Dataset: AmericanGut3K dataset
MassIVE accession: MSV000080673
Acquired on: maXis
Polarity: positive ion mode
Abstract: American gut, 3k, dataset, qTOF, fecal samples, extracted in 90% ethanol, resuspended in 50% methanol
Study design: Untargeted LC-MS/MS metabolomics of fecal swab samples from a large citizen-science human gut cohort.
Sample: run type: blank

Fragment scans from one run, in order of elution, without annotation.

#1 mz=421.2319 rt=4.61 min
421.2327/1.00
419.1692/0.08
384.9099/0.07
383.1719/0.08
373.0313/0.07
342.2052/0.06
324.1582/0.07
322.1451/0.05
293.1605/0.05
290.1148/0.06
269.1752/0.08
255.2287/0.06
221.0476/0.06
203.0361/0.06
179.0290/0.06
166.9546/0.06
142.0881/0.06
107.0830/0.06

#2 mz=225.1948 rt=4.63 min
225.1985/1.00
215.1132/0.12
207.0029/0.07
202.8700/0.05
200.9292/0.07
193.0309/0.07
182.9597/0.11
179.0426/0.08
178.9969/0.07
168.0632/0.11
145.1026/0.07
143.9958/0.08
137.0984/0.10
125.0626/0.10
123.1196/0.07
113.0917/0.09
81.0705/0.08

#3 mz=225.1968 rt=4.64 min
225.1988/1.00
214.9400/0.11
210.1213/0.10
207.0529/0.14
202.0221/0.07
197.0500/0.17
189.1268/0.07
180.1372/0.19
178.9818/0.08
160.9880/0.05
159.9664/0.07
147.0037/0.12
146.1051/0.10
145.9053/0.08
118.0499/0.14
115.0763/0.06
107.0482/0.07
79.0547/0.09

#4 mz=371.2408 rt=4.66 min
371.2394/1.00
369.2254/0.12
355.2241/0.11
349.9701/0.09
349.0126/0.12
337.2539/0.08
335.1550/0.12
328.3519/0.11
312.3727/0.10
301.0531/0.09
297.2072/0.12
274.9070/0.10
260.0038/0.11
253.1245/0.09
247.9335/0.14
170.9601/0.09
125.0230/0.09
123.0838/0.08

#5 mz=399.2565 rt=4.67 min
399.2533/0.54
397.2342/0.24
377.0022/0.27
367.0010/0.46
365.9984/0.23
357.0053/0.14
341.1979/0.13
311.2916/0.18
300.1729/0.11
299.1603/1.00
291.2017/0.12
199.0688/0.53
167.0683/0.22
151.9764/0.16
133.9729/0.19
116.9988/0.11
115.9642/0.11
101.0964/0.29

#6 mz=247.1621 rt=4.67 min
239.9019/0.04
209.9285/0.04
206.1389/0.11
198.0464/0.06
165.1149/0.03
156.9800/0.04
152.0800/0.06
149.0622/0.04
148.0874/0.11
143.0717/0.04
125.0921/0.04
124.0861/1.00
87.0760/0.04

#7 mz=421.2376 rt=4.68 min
421.2327/1.00
419.1267/0.06
385.0421/0.06
342.8224/0.06
323.1516/0.05
321.1447/0.16
312.9531/0.07
299.0772/0.05
271.1219/0.06
252.9155/0.08
229.1264/0.07
222.0638/0.05
221.0596/0.08
190.9725/0.05
181.1299/0.07
177.0506/0.05
146.9827/0.14
120.9648/0.04

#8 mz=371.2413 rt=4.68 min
371.2410/1.00
350.0097/0.14
329.1958/0.12
327.9978/0.11
327.2286/0.12
321.2000/0.12
301.8140/0.11
291.0548/0.10
287.1009/0.10
273.0956/0.09
247.9271/0.12
229.9242/0.12
225.1814/0.10
214.9653/0.09
207.1389/0.10
200.0978/0.10
195.0676/0.10
178.9802/0.10

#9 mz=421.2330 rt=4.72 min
421.2372/1.00
419.2097/0.04
408.9821/0.04
391.0203/0.05
387.9676/0.04
321.1391/0.13
258.8391/0.05
234.1345/0.08
227.1988/0.08
221.1573/0.04
221.0580/0.06
204.0442/0.04
203.0468/0.09
192.0858/0.04
180.1410/0.04
167.0826/0.06
146.9828/0.08
101.0602/0.04

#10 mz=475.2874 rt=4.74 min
475.2907/1.00
473.1837/0.07
459.8878/0.06
455.2516/0.07
430.8673/0.05
429.2699/0.18
429.1966/0.16
425.1892/0.06
386.6808/0.10
377.9508/0.06
339.2028/0.11
337.2400/0.06
272.1547/0.08
263.0955/0.07
199.1029/0.12
136.0773/0.06
126.1262/0.09
99.0446/0.11

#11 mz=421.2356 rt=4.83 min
421.2351/1.00
393.1426/0.06
346.0959/0.05
341.1338/0.09
322.1393/0.05
321.2252/0.05
321.1383/0.16
301.1740/0.06
278.0158/0.05
231.9038/0.06
227.0057/0.05
226.1430/0.07
221.0513/0.06
164.9953/0.06
156.9884/0.08
134.0455/0.07
127.0680/0.04
107.0848/0.05

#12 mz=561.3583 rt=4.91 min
561.3660/1.00
473.2369/0.08
461.0799/0.11
440.1793/0.10
395.4854/0.16
371.2251/0.11
341.0803/0.11
312.9228/0.10
298.8902/0.08
241.1063/0.08
233.1754/0.08
217.1011/0.10
183.0812/0.11
143.0119/0.11
133.9731/0.10
117.9962/0.14
117.0906/0.08
107.0864/0.09

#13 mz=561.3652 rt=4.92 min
561.3597/1.00
559.3588/0.07
558.4056/0.06
507.7680/0.06
506.1458/0.08
496.9544/0.07
457.2670/0.07
414.0685/0.08
406.7621/0.07
391.1231/0.06
378.2334/0.06
291.2083/0.08
291.0695/0.07
270.9007/0.08
247.1241/0.07
236.8032/0.08
208.1354/0.08
191.0343/0.07

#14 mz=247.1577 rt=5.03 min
232.9438/0.08
221.1493/0.18
221.1170/0.10
212.1308/0.11
206.1402/0.09
204.0690/0.07
201.1613/0.06
200.1342/0.09
189.1105/0.10
183.0214/0.15
148.0856/0.35
124.0877/1.00
124.0626/0.13
122.9789/0.09
121.0647/0.06
111.1160/0.09
84.9605/0.09
84.0615/0.08

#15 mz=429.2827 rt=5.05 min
429.2840/1.00
415.1094/0.07
388.9004/0.06
369.2270/0.07
315.0058/0.10
269.1617/0.09
264.0670/0.06
261.0772/0.08
256.8730/0.05
241.1073/0.08
235.0475/0.05
181.0874/0.07
158.1219/0.09
157.0216/0.06
143.0126/0.09
127.0775/0.08
125.0649/0.08
83.0874/0.07

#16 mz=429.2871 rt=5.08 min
427.3287/0.51
387.0889/0.58
381.4428/0.53
361.1870/0.63
297.1885/0.49
270.1763/0.53
231.0553/0.65
228.0082/0.53
194.9879/0.60
191.1519/0.56
185.0665/0.53
157.0320/0.74
153.0534/0.86
143.0167/1.00
135.0787/0.63
95.0803/0.51
95.0070/0.54
77.0051/0.60

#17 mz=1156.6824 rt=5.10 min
1156.6748/1.00
946.5317/0.16
945.5156/0.15
669.4130/0.18
601.3602/0.21
556.3323/0.26
538.3293/0.17
488.2778/0.15
443.2528/0.18
425.2367/0.27
415.2580/0.08
407.2346/0.13
338.2092/0.20
299.1932/0.09
256.1302/0.09
232.0930/0.16
214.0834/0.18
212.1651/0.25

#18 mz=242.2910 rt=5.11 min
206.9508/0.47
173.1352/0.47
154.0175/0.40
125.9600/0.53
121.1026/1.00
114.9731/0.35
95.0497/0.65

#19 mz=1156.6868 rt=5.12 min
1156.6814/1.00
945.5145/0.11
858.4928/0.10
858.4596/0.09
669.4162/0.27
602.3552/0.22
601.3580/0.19
556.3325/0.12
538.3270/0.20
488.2824/0.15
444.2511/0.14
443.2495/0.17
427.2623/0.09
426.2363/0.14
425.2304/0.17
232.0950/0.18
212.1672/0.11
184.1650/0.19

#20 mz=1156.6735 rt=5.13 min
1156.6844/1.00
946.5132/0.18
945.5764/0.12
945.5172/0.25
859.4878/0.10
670.4359/0.13
669.4258/0.23
556.3273/0.24
538.3380/0.10
510.9261/0.10
443.2560/0.11
425.2366/0.20
372.4052/0.10
353.1820/0.14
299.2018/0.10
232.0966/0.11
212.1670/0.15
184.1717/0.16

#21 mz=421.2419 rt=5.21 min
397.1546/0.34
387.1872/0.35
378.0939/0.26
330.9436/0.31
321.1367/1.00
310.2311/0.35
297.0583/0.24
251.1333/0.30
222.1376/0.38
221.0531/0.69
204.0426/0.34
203.0448/0.26
164.9939/0.55
149.0181/0.31
147.0478/0.23
146.9810/0.85
133.0990/0.26
132.0092/0.24

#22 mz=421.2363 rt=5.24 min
421.2307/1.00
419.2642/0.05
399.1886/0.06
387.2551/0.05
381.1020/0.06
373.0278/0.08
333.2244/0.05
322.1560/0.05
321.1463/0.10
295.1936/0.05
266.9994/0.08
259.9405/0.05
251.1431/0.05
224.0296/0.07
221.0511/0.05
147.0473/0.04
129.0984/0.05
127.1496/0.05

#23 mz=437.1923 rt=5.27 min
437.1961/1.00
435.2161/0.09
432.4303/0.05
427.0562/0.06
421.2743/0.05
419.1935/0.05
405.1657/0.05
400.2017/0.06
399.1993/0.06
374.1377/0.05
347.2242/0.05
235.0660/0.05
221.0577/0.08
203.1224/0.07
182.1000/0.08
146.9800/0.05
131.0897/0.07
95.0878/0.06

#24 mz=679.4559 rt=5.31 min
679.4576/1.00
644.7364/0.12
397.1987/0.07
395.2083/0.11
384.2646/0.09
381.0821/0.07
351.2169/0.09
331.2036/0.10
313.2127/0.08
285.3297/0.11
277.1013/0.07
262.8932/0.09
261.1136/0.10
241.1223/0.09
234.1530/0.07
180.0199/0.07
115.0748/0.10
91.0766/0.07

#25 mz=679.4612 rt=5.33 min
679.4609/1.00
659.0544/0.03
622.0445/0.04
532.4370/0.04
531.2966/0.03
453.9742/0.04
448.3161/0.04
414.9783/0.05
410.0810/0.03
389.1044/0.05
367.2132/0.06
353.2890/0.04
333.2136/0.03
197.1025/0.03
129.1027/0.04
124.0837/0.07
113.0604/0.04
113.0005/0.04

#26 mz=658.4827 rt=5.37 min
639.1507/0.05
620.9714/0.05
577.8372/0.06
558.2476/0.05
484.3633/0.07
407.2910/0.09
361.1472/0.06
349.2627/0.14
291.2133/0.19
272.9785/0.05
233.1733/0.23
191.1245/0.04
176.1376/0.11
175.1338/0.66
157.1191/0.05
118.0899/0.12
117.0913/1.00
99.0792/0.08

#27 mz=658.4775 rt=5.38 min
658.4751/0.11
655.2563/0.08
592.5982/0.08
483.3556/0.09
465.3496/0.10
425.3073/0.08
409.3096/0.08
407.3082/0.08
349.2551/0.11
291.2211/0.10
283.1950/0.07
233.1770/0.38
233.1387/0.08
188.0308/0.08
175.1319/0.61
165.1228/0.09
117.0907/1.00
75.0454/0.09

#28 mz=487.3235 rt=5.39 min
487.3272/1.00
485.0722/0.06
467.3266/0.09
446.2628/0.09
445.2852/0.07
435.1781/0.06
431.8444/0.07
419.1842/0.15
313.1270/0.08
311.2750/0.09
249.1825/0.07
237.1269/0.09
211.0717/0.07
202.0505/0.08
191.0294/0.07
183.1428/0.06
141.0246/0.08
109.1005/0.06

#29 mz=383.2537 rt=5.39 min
383.2592/1.00
381.2421/0.46
366.2935/0.06
365.2912/0.13
351.0159/0.09
332.2191/0.08
323.2293/0.10
322.8647/0.07
305.1638/0.06
273.1606/0.10
270.1403/0.07
259.9771/0.07
258.0066/0.06
245.0928/0.07
188.0370/0.08
140.0405/0.10
137.0921/0.09
125.0231/0.07

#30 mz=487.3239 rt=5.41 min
487.3215/1.00
485.6953/0.07
459.2226/0.08
445.2775/0.07
419.1738/0.09
405.1592/0.08
293.2435/0.09
261.1491/0.06
257.0486/0.06
249.0718/0.09
235.1164/0.06
205.0882/0.06
198.1574/0.06
171.0351/0.07
129.0214/0.05
107.0487/0.06
91.0520/0.08
81.0712/0.07

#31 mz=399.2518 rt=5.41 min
399.2534/1.00
397.3148/0.08
397.2311/0.07
397.1150/0.07
388.0014/0.08
379.3233/0.08
366.9989/0.18
332.9896/0.07
331.9718/0.08
311.1969/0.09
300.1632/0.19
299.1612/0.66
200.0776/0.10
199.0703/0.41
188.9163/0.07
143.0150/0.10
101.0929/0.07
80.9505/0.07

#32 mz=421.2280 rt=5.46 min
404.3221/0.22
397.0130/0.31
355.9887/0.28
340.2672/0.22
331.1938/0.37
322.1494/0.23
321.1463/1.00
299.8907/0.22
297.0376/0.29
294.1768/0.28
216.0337/0.23
207.0157/0.21
183.0304/0.27
179.1772/0.24
179.0713/0.22
166.9528/0.24
157.1202/0.27
87.0814/0.32

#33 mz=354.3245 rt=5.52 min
352.2216/0.15
350.0564/0.13
335.2322/0.09
333.3018/0.10
331.3014/1.00
314.2932/0.09
313.2920/0.20
295.2742/0.17
281.8591/0.09
229.1316/0.10
197.0814/0.10
185.0674/0.12
163.1142/0.08
146.1137/0.10
131.0903/0.11
125.0233/0.08
87.0473/0.08
77.0047/0.14

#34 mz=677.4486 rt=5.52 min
677.4430/1.00
647.8480/0.11
609.9980/0.08
583.3923/0.10
558.0209/0.08
555.3127/0.09
417.8340/0.11
349.1942/0.09
343.2188/0.08
301.2146/0.11
272.1068/0.08
249.1809/0.08
229.1270/0.08
219.0172/0.08
192.1540/0.12
176.1234/0.08
125.0230/0.10
117.0827/0.09

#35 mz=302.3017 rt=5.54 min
302.3034/1.00
300.3340/0.05
299.9104/0.05
283.2313/0.04
268.0995/0.05
265.2510/0.06
261.1871/0.05
222.1366/0.04
212.9526/0.09
136.1184/0.07
129.1041/0.10
104.0780/0.07
95.0838/0.05

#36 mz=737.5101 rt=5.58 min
737.5002/1.00
735.3916/0.11
714.9807/0.17
703.3429/0.11
554.3195/0.12
448.2683/0.10
427.2927/0.10
421.2172/0.19
407.1924/0.14
405.2545/0.13
389.2104/0.10
343.2518/0.14
343.2079/0.09
326.7090/0.09
246.1172/0.10
241.1907/0.10
131.0779/0.10
125.1312/0.12

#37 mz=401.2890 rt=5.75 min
401.2885/1.00
399.2533/0.21
368.9919/0.06
343.1471/0.05
341.2097/0.05
326.1948/0.06
311.1962/0.09
299.1619/0.28
298.1851/0.05
293.9384/0.05
283.1720/0.05
277.1801/0.05
258.1290/0.05
243.0990/0.05
225.0953/0.05
213.0515/0.10
199.0748/0.26
81.0686/0.06

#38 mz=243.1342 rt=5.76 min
226.1861/0.78
205.0294/0.56
195.0025/0.72
191.0214/0.61
167.0349/0.83
144.9904/1.00
131.0141/0.50
86.0997/0.87
85.1010/0.83

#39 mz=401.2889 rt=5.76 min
401.2854/1.00
399.2461/0.52
374.9224/0.05
336.9834/0.05
316.9904/0.05
311.1978/0.06
299.1592/0.31
283.1658/0.06
255.1400/0.07
241.1300/0.05
235.1631/0.04
199.0761/0.16
199.0428/0.05
178.1263/0.04
139.0380/0.04
125.0166/0.05
111.0423/0.04
101.1000/0.04

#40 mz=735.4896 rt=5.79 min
735.4857/1.00
733.5474/0.09
715.5341/0.08
690.9944/0.08
673.7562/0.10
500.2984/0.07
427.2077/0.09
421.2363/0.33
383.2378/0.08
369.0373/0.08
333.3490/0.10
330.1377/0.08
247.1769/0.08
231.1558/0.08
229.1512/0.08
213.1694/0.14
162.1340/0.08
80.0493/0.09

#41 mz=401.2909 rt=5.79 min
401.2860/1.00
399.2492/0.15
381.3188/0.06
367.0010/0.09
353.1311/0.06
316.9854/0.06
311.1962/0.06
299.1557/0.16
286.1560/0.05
227.0693/0.08
199.0703/0.08
198.1104/0.08
171.0151/0.05
155.0079/0.06
143.0107/0.06
125.0221/0.06
115.9528/0.06
101.0944/0.09

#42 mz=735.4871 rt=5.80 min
735.4891/1.00
732.5326/0.13
705.3789/0.07
627.2937/0.09
622.0647/0.07
577.3622/0.09
527.3028/0.08
524.3030/0.06
437.1893/0.12
422.2352/0.09
421.2302/0.54
418.1881/0.07
399.2541/0.11
351.1888/0.09
165.1243/0.08
150.0669/0.06
101.0566/0.06
79.0564/0.07

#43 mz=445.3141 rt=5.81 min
445.3179/1.00
443.3210/0.10
426.3130/0.07
415.1974/0.10
382.2274/0.07
365.0064/0.07
355.1868/0.09
319.0363/0.09
310.1611/0.07
267.0062/0.09
214.9880/0.07
211.0260/0.08
175.0067/0.09
159.0365/0.09
131.0053/0.07
122.0827/0.10
101.0566/0.08
93.0694/0.09

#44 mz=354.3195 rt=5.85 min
354.3159/0.89
352.2959/0.07
349.3127/0.11
343.7791/0.07
332.3056/0.25
331.3034/1.00
314.2955/0.13
313.2908/0.24
279.2197/0.08
264.9808/0.07
211.2198/0.07
207.0952/0.10
195.1253/0.12
181.0292/0.07
165.0836/0.10
131.0891/0.09
113.0274/0.09
95.0189/0.09

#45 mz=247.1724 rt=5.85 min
247.1689/0.12
230.1887/0.06
222.1443/0.05
221.1498/0.27
212.1402/0.07
206.1668/0.04
193.1814/0.06
193.1109/0.03
165.1123/0.04
148.0876/0.16
134.9826/0.08
131.0802/0.04
124.0868/1.00
95.0485/0.05

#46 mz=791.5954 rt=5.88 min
791.6001/1.00
784.8713/0.30
773.5541/0.36
773.4196/0.34
771.4258/0.21
677.2225/0.21
615.3069/0.22
466.3527/0.21
434.2184/0.23
421.2883/0.25
419.2491/0.22
376.8184/0.21
287.2337/0.26
251.1727/0.25
233.1616/0.25
175.1331/0.31
117.0873/0.47
99.0816/0.21

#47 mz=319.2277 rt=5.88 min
317.2082/1.00
302.2538/0.45
299.2584/0.65
283.2694/0.41
282.2908/0.43
277.2459/0.47
263.1309/0.39
242.1119/0.55
236.9410/0.37
221.0362/0.55
121.0699/0.41
113.0620/0.73
90.9801/0.37
79.0408/0.55

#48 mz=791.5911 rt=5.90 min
791.6001/1.00
773.5496/0.15
746.3636/0.11
577.3159/0.14
425.1699/0.11
421.2356/0.14
418.2711/0.12
407.3016/0.12
403.2677/0.13
396.0507/0.11
357.1886/0.10
338.9915/0.11
233.1824/0.21
231.0894/0.11
175.1314/0.22
154.9746/0.10
117.0915/0.84
87.0462/0.13

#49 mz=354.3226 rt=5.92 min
354.3192/0.33
349.3113/0.12
339.2229/0.06
337.2219/0.06
333.3117/0.09
332.3025/0.07
331.3036/1.00
314.2910/0.08
313.2908/0.09
313.2665/0.07
251.1672/0.08
182.0475/0.07
133.0951/0.10
123.1181/0.07
113.0747/0.06
97.1024/0.12
77.0044/0.19
75.0237/0.13

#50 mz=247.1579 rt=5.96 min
223.1457/0.05
222.1499/0.06
221.1476/0.07
212.9118/0.06
212.1431/0.16
200.1216/0.06
193.1239/0.04
189.1092/0.04
189.0631/0.06
182.1227/0.05
165.1125/0.05
155.0013/0.04
149.0918/0.07
148.0900/0.24
125.0834/0.06
124.0875/1.00
120.0803/0.05
116.9654/0.03

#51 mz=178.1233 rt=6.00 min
178.1245/1.00
119.0496/0.36
94.0722/0.09

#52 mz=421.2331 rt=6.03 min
421.2356/1.00
417.2433/0.05
417.1837/0.05
405.3187/0.06
382.2319/0.04
379.1397/0.05
362.2475/0.04
343.1638/0.04
323.0634/0.06
321.1058/0.05
305.1277/0.06
302.2177/0.05
239.1125/0.11
221.0544/0.10
203.0378/0.05
146.9856/0.07
141.0858/0.07
81.0688/0.06

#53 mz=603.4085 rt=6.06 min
603.4093/1.00
601.5425/0.08
601.0819/0.10
538.9268/0.10
529.0828/0.07
337.2311/0.13
329.1924/0.07
311.0891/0.09
306.8564/0.07
292.1237/0.07
286.1785/0.10
226.9050/0.07
222.1414/0.08
180.9860/0.10
135.0067/0.07
117.0860/0.12
98.9909/0.13
98.9182/0.08

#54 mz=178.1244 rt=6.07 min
178.1229/1.00
151.0764/0.05
119.0467/0.20

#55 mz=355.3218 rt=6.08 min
353.2812/0.07
349.3120/0.09
332.3076/0.25
331.3953/0.04
331.3011/1.00
331.2563/0.07
318.0757/0.04
313.2910/0.42
295.2906/0.08
262.1839/0.04
251.2761/0.04
147.0831/0.08
131.0892/0.10
117.0719/0.06
95.0151/0.11
94.0321/0.04
79.0199/0.04
77.0034/0.08

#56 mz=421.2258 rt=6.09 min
418.9887/0.17
383.3154/0.22
375.7860/0.19
375.3428/0.25
363.2064/0.19
327.2203/0.20
322.1501/0.31
321.1487/1.00
307.9873/0.28
247.0734/0.20
247.0482/0.23
245.1935/0.33
221.0660/0.34
213.9977/0.16
207.2113/0.32
164.9375/0.26
146.9791/0.74
124.0874/0.23

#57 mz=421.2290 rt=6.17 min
421.2318/1.00
419.3261/0.02
383.1191/0.02
377.3299/0.04
374.9220/0.03
321.1431/0.10
277.1372/0.02
261.2523/0.02
250.0071/0.02
241.1766/0.02
221.0556/0.11
167.0362/0.02
146.9796/0.04
142.0903/0.01
141.0892/0.02
137.0927/0.02
119.0874/0.03
97.1004/0.02

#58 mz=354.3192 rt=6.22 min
354.3185/0.32
349.3158/0.08
335.2801/0.06
332.3042/0.08
331.3039/1.00
314.2885/0.05
313.2932/0.32
177.1393/0.05
147.0834/0.11
131.0860/0.19
117.0737/0.19
107.0510/0.08
103.0576/0.06
99.0616/0.12
99.0285/0.07
95.0903/0.06
95.0147/0.07
77.0040/0.07

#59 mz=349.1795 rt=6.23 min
349.1779/1.00
347.2603/0.05
333.1753/0.09
332.7656/0.08
329.3171/0.03
329.2870/0.04
315.1514/0.03
313.2238/0.04
307.2149/0.04
294.2129/0.05
272.9888/0.08
227.1995/0.10
221.1494/0.07
125.0929/0.05
113.1137/0.04
111.1212/0.05
109.0560/0.04
83.0824/0.06

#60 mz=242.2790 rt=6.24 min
229.0697/0.41
223.1794/0.25
209.1168/0.41
186.1891/0.39
167.0022/0.30
142.1586/0.28
125.1336/0.46
125.0967/0.31
107.0842/0.34
85.1030/1.00

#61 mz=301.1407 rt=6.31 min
301.1436/1.00
299.1794/0.07
299.1431/0.06
283.2856/0.05
283.1763/0.05
283.1098/0.07
282.2780/0.23
281.2461/0.06
281.0424/0.08
278.1414/0.10
221.2185/0.06
208.1788/0.08
177.1107/0.09
171.1362/0.07
143.0077/0.09
136.1108/0.06
129.0531/0.05
93.0719/0.10

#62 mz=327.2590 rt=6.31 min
308.2094/0.22
307.2242/0.19
299.2290/0.17
275.1555/0.17
263.1457/0.19
251.0419/0.16
221.2262/0.17
156.8721/0.26
155.9771/0.16
155.0175/0.19
137.1289/0.22
125.1350/0.21
118.0305/0.39
109.0621/0.18
97.1025/0.48
95.0157/1.00
89.0290/0.25
77.0067/0.80

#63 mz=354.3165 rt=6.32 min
354.3173/0.67
349.3146/0.09
332.3019/0.30
331.3038/1.00
315.2925/0.06
314.2956/0.06
313.2922/0.50
211.1028/0.04
167.1132/0.04
147.0844/0.16
131.0912/0.09
117.0744/0.08
113.0820/0.06
95.0168/0.08
79.0208/0.11
77.0248/0.04
77.0067/0.06
75.0262/0.09

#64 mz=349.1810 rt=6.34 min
349.1780/1.00
347.3328/0.06
343.4011/0.05
317.7009/0.06
315.2158/0.05
278.1221/0.06
271.1499/0.05
243.2172/0.04
227.2004/0.03
207.1047/0.06
195.1195/0.04
187.0971/0.06
183.9164/0.04
165.0820/0.04
157.1008/0.04
143.1057/0.04
115.0237/0.05
111.1220/0.04

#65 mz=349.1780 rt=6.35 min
349.1779/1.00
347.1769/0.06
328.0443/0.06
299.3145/0.04
285.1805/0.05
245.0556/0.05
233.1857/0.04
227.2029/0.04
207.1023/0.05
191.0636/0.05
155.1080/0.05
149.0784/0.05
134.9731/0.05
127.1132/0.07
113.0783/0.04
95.0145/0.07
91.8851/0.05
83.0828/0.04

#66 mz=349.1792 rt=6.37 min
349.1772/1.00
347.2835/0.12
329.2734/0.09
327.2094/0.06
325.1556/0.10
309.3643/0.07
301.9483/0.07
289.0841/0.08
251.1178/0.08
229.0002/0.09
227.2068/0.13
182.9699/0.06
181.0468/0.06
150.9463/0.07
132.9616/0.08
122.1078/0.08
97.0291/0.06
83.0860/0.09

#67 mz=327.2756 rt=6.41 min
325.2562/0.53
298.3041/0.35
291.1226/0.42
288.9758/0.31
287.2358/0.34
266.1560/0.25
253.2008/0.35
247.2413/0.25
157.0654/0.36
138.1334/0.35
137.0035/0.23
136.9542/0.28
131.0849/0.22
113.0246/0.55
95.0900/0.38
95.0161/1.00
83.0830/0.25
77.0024/0.68

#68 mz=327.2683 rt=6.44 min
327.2712/1.00
325.2636/0.09
268.1280/0.05
257.1896/0.04
255.1770/0.07
251.2766/0.05
209.2185/0.05
161.0983/0.05
157.0714/0.05
119.0541/0.05
117.0379/0.05
113.0258/0.11
109.0303/0.04
98.9857/0.05
95.0153/0.55
91.0502/0.09
89.0409/0.05
77.0044/0.21

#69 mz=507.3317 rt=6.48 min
507.3301/1.00
505.3830/0.05
505.3361/0.09
462.2779/0.08
421.2275/0.05
415.1943/0.06
388.9986/0.08
327.2307/0.04
323.0426/0.06
293.1398/0.04
287.1542/0.05
205.1602/0.05
194.9391/0.05
173.0165/0.05
163.1502/0.06
133.0931/0.11
103.0219/0.05
93.0695/0.05

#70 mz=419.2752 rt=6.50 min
419.2757/1.00
402.1002/0.03
401.2104/0.04
393.1895/0.04
386.7621/0.06
350.9394/0.05
321.1929/0.05
321.1375/0.11
303.1009/0.03
296.1924/0.05
239.1995/0.09
221.0566/0.09
217.0572/0.05
213.1623/0.03
180.9609/0.04
146.9758/0.08
145.1016/0.05
125.9516/0.05

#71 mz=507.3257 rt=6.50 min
507.3272/1.00
505.3379/0.22
492.2659/0.05
482.2281/0.07
449.2817/0.08
423.2040/0.07
422.1982/0.07
419.3344/0.06
407.9482/0.05
347.1976/0.05
333.2817/0.07
308.2697/0.05
287.1648/0.06
244.1326/0.05
209.1266/0.05
158.0869/0.07
151.0713/0.06
117.0896/0.07

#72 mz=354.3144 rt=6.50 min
354.3153/0.41
349.3166/0.04
333.2987/0.05
332.3033/0.15
331.3041/1.00
314.2905/0.06
313.2919/0.27
295.2808/0.11
279.1264/0.04
147.0809/0.06
135.0814/0.05
131.0873/0.18
117.0728/0.11
99.0645/0.08
95.0158/0.11
93.0378/0.08
77.0041/0.12
75.0277/0.05

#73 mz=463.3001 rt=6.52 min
463.2999/1.00
461.2502/0.06
444.2552/0.06
432.2539/0.11
420.2758/0.05
414.2874/0.06
408.7284/0.05
355.0893/0.05
350.3016/0.06
337.1505/0.05
225.0435/0.05
208.0802/0.05
195.1656/0.07
190.0742/0.05
166.9917/0.05
145.1005/0.06
144.0710/0.07
87.0532/0.05

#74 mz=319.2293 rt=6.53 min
319.2257/1.00
291.2561/0.04
285.1211/0.06
283.1640/0.06
259.1798/0.07
245.1348/0.07
205.0588/0.04
201.1435/0.04
163.0738/0.06
159.9304/0.08
153.0437/0.06
149.1329/0.08
116.0135/0.06
110.1102/0.08
109.1045/0.07
